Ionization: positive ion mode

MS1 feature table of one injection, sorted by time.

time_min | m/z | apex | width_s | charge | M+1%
15.98 | 129.990 | 1.6e1 | 9 | - | -
15.98 | 504.423 | 1.6e1 | 5 | - | -
15.99 | 664.611 | 6.5e1 | 14 | - | -
15.99 | 540.507 | 5.9e1 | 18 | - | -
15.99 | 539.492 | 3.9e1 | 4 | - | -
15.99 | 647.563 | 3.3e1 | 5 | - | -
15.99 | 618.381 | 3.0e1 | 3 | - | -
15.99 | 708.654 | 2.9e1 | 4 | - | -
15.99 | 655.540 | 1.7e1 | 3 | - | -
15.99 | 530.419 | 1.6e1 | 8 | - | -
16.00 | 590.512 | 7.2e1 | 8 | - | -
16.00 | 144.983 | 6.6e1 | 22 | - | -
16.00 | 565.510 | 5.5e1 | 6 | - | -
16.00 | 658.573 | 4.9e1 | 13 | - | -
16.00 | 228.189 | 3.8e1 | 4 | - | -
16.00 | 546.469 | 2.8e1 | 4 | - | -
16.00 | 528.513 | 2.7e1 | 7 | - | -
16.00 | 223.987 | 2.4e1 | 7 | - | -
16.00 | 544.432 | 2.3e1 | 3 | - | -
16.00 | 728.634 | 2.2e1 | 4 | - | -
16.01 | 250.166 | 7.7e1 | 5 | - | -
16.01 | 666.340 | 3.9e1 | 4 | - | -
16.01 | 551.494 | 3.7e1 | 3 | - | -
16.01 | 656.561 | 3.6e1 | 6 | - | -
16.01 | 553.506 | 3.4e1 | 4 | - | -
16.01 | 572.470 | 3.3e1 | 6 | - | -
16.01 | 243.875 | 2.7e1 | 8 | - | -
16.01 | 186.983 | 2.6e1 | 6 | - | -
16.02 | 397.261 | 5.8e1 | 4 | - | -
16.02 | 621.577 | 4.8e1 | 5 | - | -
16.02 | 652.610 | 4.8e1 | 9 | - | -
16.02 | 661.581 | 3.2e1 | 7 | - | -
16.02 | 528.503 | 2.4e1 | 5 | - | -
16.02 | 574.488 | 5.0e1 | 16 | - | -
16.02 | 595.546 | 4.2e1 | 4 | - | -
16.02 | 310.718 | 3.6e1 | 3 | - | -
16.02 | 146.981 | 3.3e1 | 20 | - | -
16.02 | 689.618 | 3.1e1 | 4 | - | -
16.02 | 439.237 | 2.0e1 | 3 | - | -
16.02 | 709.661 | 1.9e1 | 6 | - | -
16.02 | 615.360 | 1.6e1 | 5 | - | -
16.03 | 608.564 | 8.0e1 | 11 | - | -
16.03 | 222.141 | 7.7e1 | 4 | - | -
16.03 | 624.594 | 6.8e1 | 6 | - | -
16.03 | 332.272 | 6.6e1 | 4 | - | -
16.03 | 535.450 | 3.4e1 | 3 | - | -
16.03 | 311.090 | 3.4e1 | 4 | - | -
16.04 | 568.532 | 8.2e1 | 38 | - | -
16.04 | 562.492 | 6.7e1 | 19 | 1 | 45
16.04 | 200.161 | 3.8e1 | 3 | - | -
16.04 | 546.459 | 3.2e1 | 3 | - | -
16.04 | 182.962 | 3.2e1 | 9 | - | -
16.04 | 675.599 | 2.7e1 | 9 | - | -
16.04 | 682.547 | 2.1e1 | 5 | - | -
16.04 | 722.592 | 1.9e1 | 4 | - | -
16.04 | 902.468 | 1.5e1 | 3 | - | -
16.05 | 622.578 | 8.2e1 | 4 | - | -
16.05 | 603.515 | 4.8e1 | 5 | - | -
16.05 | 614.511 | 4.0e1 | 8 | - | -
16.05 | 532.441 | 3.2e1 | 3 | - | -
16.05 | 471.312 | 3.1e1 | 4 | - | -
16.05 | 494.426 | 2.5e1 | 5 | - | -
16.05 | 226.947 | 2.3e1 | 9 | - | -
16.06 | 582.541 | 6.9e1 | 6 | - | -
16.06 | 551.486 | 3.4e1 | 5 | - | -
16.06 | 706.660 | 2.5e1 | 6 | - | -
16.06 | 570.430 | 2.1e1 | 4 | - | -
16.06 | 145.956 | 2.1e1 | 7 | - | -
16.07 | 539.489 | 3.8e1 | 4 | - | -
16.07 | 555.511 | 3.0e1 | 5 | - | -
16.07 | 113.015 | 1.8e1 | 7 | - | -
16.08 | 590.518 | 8.1e1 | 7 | - | -
16.08 | 581.540 | 5.3e1 | 19 | - | -
16.08 | 496.454 | 4.4e1 | 7 | - | -
16.08 | 688.613 | 4.4e1 | 5 | - | -
16.08 | 690.621 | 4.0e1 | 9 | - | -
16.08 | 541.512 | 2.7e1 | 8 | - | -
16.08 | 559.451 | 1.8e1 | 5 | - | -
16.08 | 663.388 | 1.5e1 | 5 | - | -
16.08 | 552.506 | 8.6e1 | 15 | - | -
16.08 | 646.574 | 6.5e1 | 17 | - | -
16.08 | 576.497 | 6.3e1 | 6 | - | -
16.08 | 549.477 | 3.4e1 | 8 | - | -
16.09 | 638.601 | 6.0e1 | 4 | - | -
16.09 | 441.274 | 4.7e1 | 7 | - | -
16.09 | 338.322 | 3.1e1 | 4 | - | -
16.09 | 684.592 | 2.7e1 | 15 | - | -
16.09 | 640.510 | 2.6e1 | 4 | - | -
16.09 | 301.128 | 2.2e1 | 6 | - | -
16.10 | 624.586 | 7.1e1 | 6 | 1 | 44
16.10 | 605.527 | 5.1e1 | 3 | - | -
16.10 | 657.563 | 3.5e1 | 5 | - | -
16.10 | 546.467 | 3.2e1 | 4 | - | -
16.10 | 611.575 | 3.0e1 | 9 | - | -
16.10 | 570.546 | 2.7e1 | 4 | - | -
16.10 | 470.435 | 1.7e1 | 10 | - | -
16.11 | 588.503 | 5.6e1 | 13 | - | -
16.11 | 686.600 | 4.2e1 | 9 | - | -
16.11 | 637.590 | 3.9e1 | 6 | - | -
16.11 | 142.990 | 1.4e1 | 7 | - | -
